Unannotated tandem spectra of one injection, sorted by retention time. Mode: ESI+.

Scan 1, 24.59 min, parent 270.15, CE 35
(135.98) 13
(137.03) 7
(138.11) 4
(252.35) 16
(253.03) 100

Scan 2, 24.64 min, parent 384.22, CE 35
(131.91) 100
(253.03) 3
(264.01) 2

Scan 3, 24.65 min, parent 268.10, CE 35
(135.90) 100

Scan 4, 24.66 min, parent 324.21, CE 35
(212.02) 4
(268.09) 100

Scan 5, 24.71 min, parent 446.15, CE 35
(134.92) 6
(151.94) 100
(384.17) 2

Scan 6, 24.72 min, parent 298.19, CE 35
(113.07) 6
(126.01) 4
(135.93) 13
(162.89) 6
(164.06) 5
(166.81) 5
(186.03) 4
(213.19) 5
(226.01) 5
(234.15) 6
(244.29) 6
(250.04) 7
(252.26) 35
(253.05) 61
(254.02) 18
(256.96) 30
(262.32) 7
(273.15) 11
(280.16) 100
(281.25) 10
(282.05) 82
(289.17) 26

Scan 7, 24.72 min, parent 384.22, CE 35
(132.01) 100
(133.02) 77
(253.27) 5
(294.71) 6
(327.04) 5
(356.02) 3
(367.05) 25

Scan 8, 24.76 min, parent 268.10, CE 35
(135.95) 75
(136.89) 100

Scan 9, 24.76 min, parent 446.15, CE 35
(134.95) 8
(151.91) 100
(428.32) 2

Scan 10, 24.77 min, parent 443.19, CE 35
(147.13) 15
(174.85) 11
(186.04) 25
(260.86) 14
(262.08) 19
(267.80) 19
(281.02) 100
(306.75) 17
(308.90) 24
(323.36) 18
(325.28) 18
(327.62) 13
(353.02) 21
(358.28) 15
(385.21) 14
(399.13) 19
(400.76) 11
(402.28) 42
(413.70) 12
(419.65) 13
(423.15) 51
(433.72) 47

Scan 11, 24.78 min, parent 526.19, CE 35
(160.02) 21
(244.45) 5
(268.08) 100
(271.85) 5
(274.42) 15
(275.43) 11
(326.12) 21
(327.14) 12
(365.19) 9
(385.05) 9
(394.28) 15
(481.17) 6
(482.68) 9
(484.66) 23
(496.68) 7
(499.58) 38
(502.95) 18
(504.04) 13
(508.11) 17
(509.17) 17
(510.49) 8
(515.89) 19

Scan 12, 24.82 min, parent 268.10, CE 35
(135.89) 74
(136.93) 100

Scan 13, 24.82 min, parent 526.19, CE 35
(179.04) 4
(190.12) 4
(226.13) 3
(268.13) 100
(283.05) 3
(285.99) 3
(296.22) 5
(309.05) 5
(318.95) 9
(326.12) 15
(346.80) 4
(397.23) 5
(446.28) 5
(466.12) 3
(490.63) 21
(508.26) 25

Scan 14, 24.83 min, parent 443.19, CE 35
(131.76) 6
(133.01) 17
(158.85) 6
(177.06) 16
(221.17) 10
(222.05) 11
(231.19) 7
(233.32) 9
(260.91) 19
(262.99) 6
(280.86) 18
(282.27) 5
(309.29) 28
(316.97) 8
(366.97) 28
(399.00) 4
(402.02) 33
(405.36) 35
(408.24) 8
(423.17) 100
(425.14) 8
(434.13) 32

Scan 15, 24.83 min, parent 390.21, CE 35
(120.89) 39
(137.93) 83
(259.11) 100
(372.10) 4

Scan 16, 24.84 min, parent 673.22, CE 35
(336.44) 25
(481.05) 78
(482.99) 71
(491.00) 100
(511.45) 28
(579.15) 40
(653.18) 64
(655.13) 20
(656.11) 14

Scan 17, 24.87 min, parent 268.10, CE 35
(135.92) 83
(136.92) 100

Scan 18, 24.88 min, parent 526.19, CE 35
(225.01) 27
(261.00) 23
(268.05) 100
(289.15) 22
(293.19) 18
(296.11) 14
(303.88) 13
(364.03) 38
(378.89) 12
(390.93) 19
(394.06) 12
(396.17) 22
(397.28) 18
(418.07) 11
(435.56) 34
(438.15) 9
(466.69) 19
(485.00) 16
(490.31) 23
(491.14) 13
(508.24) 64
(509.34) 26

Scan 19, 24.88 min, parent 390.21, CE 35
(120.98) 58
(137.90) 100
(227.94) 2
(259.07) 91
(372.16) 5

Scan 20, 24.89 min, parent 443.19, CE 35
(134.93) 16
(148.03) 18
(199.17) 24
(213.16) 12
(252.12) 39
(281.14) 22
(309.04) 47
(310.67) 30
(318.99) 14
(344.32) 10
(368.87) 21
(379.49) 22
(385.57) 18
(396.84) 26
(405.29) 19
(411.39) 100
(414.56) 26
(415.25) 18
(423.12) 77
(425.03) 91
(434.60) 27
(439.63) 11

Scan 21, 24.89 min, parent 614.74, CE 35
(307.34) 15
(308.25) 13
(331.50) 13
(343.40) 42
(355.12) 30
(356.25) 72
(358.25) 21
(365.12) 19
(387.12) 11
(416.63) 38
(460.16) 29
(466.35) 11
(467.91) 21
(483.60) 11
(484.36) 66
(485.22) 100
(486.19) 47
(528.39) 15
(578.28) 23
(579.35) 43
(585.25) 15
(597.13) 23

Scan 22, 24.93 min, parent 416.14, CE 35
(151.92) 4
(284.05) 100

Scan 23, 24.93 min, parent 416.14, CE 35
(151.91) 3
(153.04) 2
(284.09) 46
(285.04) 100

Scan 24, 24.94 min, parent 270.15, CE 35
(135.91) 100
(136.89) 41
(137.95) 20
(252.31) 8
(253.04) 14

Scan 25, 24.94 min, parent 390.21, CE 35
(120.92) 56
(137.91) 100
(227.87) 4
(259.08) 43
(344.02) 2
(353.83) 2
(361.87) 3
(371.60) 2
(372.26) 2

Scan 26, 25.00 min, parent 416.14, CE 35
(152.01) 4
(284.07) 100

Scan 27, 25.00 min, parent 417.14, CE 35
(151.97) 3
(153.04) 2
(284.11) 47
(285.10) 100

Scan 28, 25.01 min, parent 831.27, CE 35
(284.13) 37
(416.09) 100

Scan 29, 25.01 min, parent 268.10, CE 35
(135.89) 100

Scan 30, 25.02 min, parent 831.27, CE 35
(284.12) 38
(284.95) 7
(416.18) 100
(417.10) 36
(747.36) 2

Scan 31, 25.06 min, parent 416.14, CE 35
(151.92) 3
(284.06) 100

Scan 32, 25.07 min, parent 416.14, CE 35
(151.92) 3
(153.03) 2
(284.10) 49
(285.07) 100

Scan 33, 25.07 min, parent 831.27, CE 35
(284.14) 38
(416.16) 100

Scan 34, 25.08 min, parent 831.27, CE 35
(284.12) 35
(285.13) 7
(416.05) 100
(417.22) 36
(699.44) 4

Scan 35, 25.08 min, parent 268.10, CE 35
(135.89) 100

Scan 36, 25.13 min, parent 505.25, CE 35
(162.79) 4
(252.97) 100
(325.09) 3
(358.24) 2
(414.68) 14
(415.31) 5
(487.41) 3
(497.30) 2

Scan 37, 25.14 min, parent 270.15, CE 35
(136.01) 4
(252.92) 100

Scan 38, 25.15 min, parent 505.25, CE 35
(162.73) 13
(163.88) 7
(216.73) 6
(252.89) 100
(253.89) 77
(255.49) 6
(312.73) 4
(325.03) 3
(325.94) 9
(326.66) 3
(337.91) 7
(348.21) 4
(370.67) 5
(415.11) 8
(416.04) 26
(460.03) 7
(470.08) 10
(476.34) 4
(486.16) 3
(488.27) 10
(490.92) 3
(494.26) 4

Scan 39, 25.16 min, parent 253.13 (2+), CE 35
(72.87) 4
(84.91) 6
(90.80) 7
(126.97) 14
(144.89) 32
(150.97) 5
(156.85) 5
(162.79) 100
(169.00) 13
(174.85) 3
(192.98) 2
(194.89) 3
(197.12) 3
(198.43) 4
(199.05) 20
(207.12) 3
(216.98) 28
(225.09) 5
(234.89) 20
(244.14) 3
(253.09) 2

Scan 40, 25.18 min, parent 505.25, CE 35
(144.82) 3
(162.97) 6
(168.87) 3
(198.91) 7
(216.98) 6
(251.22) 2
(252.87) 100
(263.13) 3
(307.97) 2
(310.40) 3
(313.17) 2
(324.74) 4
(342.82) 5
(343.47) 4
(348.92) 4
(380.10) 3
(414.63) 22
(416.28) 4
(469.16) 3

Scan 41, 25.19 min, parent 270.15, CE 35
(135.88) 2
(252.87) 100

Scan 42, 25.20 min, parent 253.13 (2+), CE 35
(72.88) 2
(84.89) 7
(90.95) 6
(96.88) 3
(126.82) 10
(132.91) 3
(144.95) 41
(156.93) 2
(162.86) 100
(168.96) 9
(198.91) 21
(207.94) 2
(212.16) 2
(216.99) 27
(234.98) 10

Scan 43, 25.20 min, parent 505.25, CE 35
(200.13) 4
(217.12) 8
(235.86) 11
(252.92) 100
(254.00) 100
(254.69) 8
(315.05) 6
(324.75) 8
(338.14) 11
(340.69) 4
(343.86) 11
(374.20) 4
(381.05) 9
(391.37) 4
(415.05) 16
(415.90) 11
(452.20) 11
(455.07) 5
(458.32) 4
(470.19) 18
(487.78) 16
(500.19) 8

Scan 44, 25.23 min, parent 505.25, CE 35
(199.05) 4
(252.98) 100
(310.41) 2
(324.94) 2
(414.91) 26
(452.61) 4
(460.24) 3

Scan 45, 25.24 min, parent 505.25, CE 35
(144.94) 12
(146.13) 6
(162.97) 17
(216.71) 29
(252.96) 100
(254.07) 35
(255.28) 6
(290.41) 10
(292.90) 20
(295.23) 7
(312.81) 20
(338.19) 27
(345.22) 7
(352.98) 18
(354.05) 11
(400.38) 6
(415.68) 17
(446.30) 15
(461.25) 14
(470.07) 9
(488.06) 13
(489.24) 16

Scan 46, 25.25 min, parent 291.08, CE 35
(102.01) 4
(130.01) 11
(142.93) 4
(148.00) 18
(151.10) 12
(158.66) 17
(160.05) 8
(175.01) 4
(176.90) 4
(200.78) 17
(202.96) 7
(204.16) 8
(231.05) 10
(239.71) 4
(245.17) 7
(249.23) 6
(255.16) 22
(258.70) 6
(263.02) 6
(272.41) 30
(273.16) 100
(274.06) 5

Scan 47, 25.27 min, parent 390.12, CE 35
(121.82) 21
(227.93) 100
(284.13) 5

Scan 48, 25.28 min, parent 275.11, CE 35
(94.96) 5
(112.93) 10
(130.87) 4
(161.12) 4
(173.10) 22
(176.93) 4
(185.03) 40
(199.00) 10
(201.26) 4
(210.99) 11
(211.96) 4
(215.34) 4
(227.05) 20
(229.29) 12
(233.37) 10
(239.19) 13
(250.54) 3
(256.94) 100
(257.95) 4
(266.12) 5
(266.74) 4
(275.20) 5

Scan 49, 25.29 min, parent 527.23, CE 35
(230.07) 9
(275.03) 80
(277.28) 12
(283.00) 9
(337.02) 9
(347.07) 9
(396.24) 100
(396.99) 6
(398.22) 34
(410.93) 11
(419.25) 25
(430.66) 12
(438.98) 18
(441.12) 13
(452.43) 4
(465.20) 13
(483.08) 24
(509.26) 72

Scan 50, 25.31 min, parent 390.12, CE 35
(121.85) 19
(227.98) 100
(284.02) 5

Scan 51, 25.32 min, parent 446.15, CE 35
(134.89) 6
(151.91) 100
(284.03) 3
(384.23) 2

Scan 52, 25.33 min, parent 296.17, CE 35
(135.95) 14
(162.90) 8
(170.99) 6
(182.89) 7
(184.44) 8
(197.22) 7
(215.06) 5
(221.03) 76
(222.03) 16
(231.18) 7
(232.74) 20
(236.07) 6
(248.08) 4
(250.18) 51
(251.00) 35
(254.90) 6
(260.22) 4
(267.43) 8
(274.41) 5
(278.07) 100
(278.96) 13
(287.15) 10

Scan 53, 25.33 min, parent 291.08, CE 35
(128.89) 3
(143.00) 2
(147.91) 5
(150.99) 8
(158.88) 8
(174.86) 5
(179.92) 3
(184.01) 3
(201.98) 6
(214.92) 3
(228.95) 4
(230.88) 6
(245.10) 12
(246.14) 4
(247.05) 6
(249.12) 6
(254.90) 11
(255.51) 3
(259.27) 3
(263.18) 4
(273.06) 100
(274.05) 7

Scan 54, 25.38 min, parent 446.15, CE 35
(134.90) 9
(151.95) 100
(428.08) 2

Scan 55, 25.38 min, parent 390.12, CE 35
(121.82) 18
(228.02) 100
(264.14) 3
(284.07) 3
(371.20) 5
(372.11) 4

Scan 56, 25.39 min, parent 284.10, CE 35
(151.91) 100

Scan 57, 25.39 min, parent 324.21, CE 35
(212.03) 3
(268.11) 100

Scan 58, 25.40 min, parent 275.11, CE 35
(106.93) 4
(113.01) 11
(131.02) 3
(172.95) 11
(185.01) 25
(186.03) 5
(211.13) 13
(212.06) 6
(214.86) 4
(217.05) 7
(219.02) 4
(227.00) 3
(229.07) 10
(232.02) 3
(233.87) 17
(239.15) 28
(242.58) 3
(246.59) 7
(256.99) 100
(263.09) 7
(265.75) 8
(268.68) 10

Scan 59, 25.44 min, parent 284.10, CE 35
(151.88) 100

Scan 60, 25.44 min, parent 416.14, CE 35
(151.99) 5
(284.03) 100

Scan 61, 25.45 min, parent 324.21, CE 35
(212.08) 3
(268.10) 100

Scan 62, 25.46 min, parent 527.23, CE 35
(231.10) 5
(234.04) 10
(275.11) 95
(290.46) 10
(365.12) 51
(379.14) 5
(392.86) 5
(396.18) 82
(398.05) 28
(401.08) 15
(439.10) 8
(451.94) 7
(454.89) 5
(463.01) 5
(467.18) 5
(469.94) 4
(480.95) 30
(483.26) 11
(484.79) 8
(491.35) 6
(509.21) 100
(511.74) 10

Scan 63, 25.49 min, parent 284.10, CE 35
(151.93) 100

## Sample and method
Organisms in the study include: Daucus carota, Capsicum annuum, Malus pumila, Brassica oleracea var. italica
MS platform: LTQ-FT (Thermo Fisher Scientific)
Sample: tissue: fruit; isolate: KDRI2022_SE62_KP014; organism: Cucurbita maxima
Title: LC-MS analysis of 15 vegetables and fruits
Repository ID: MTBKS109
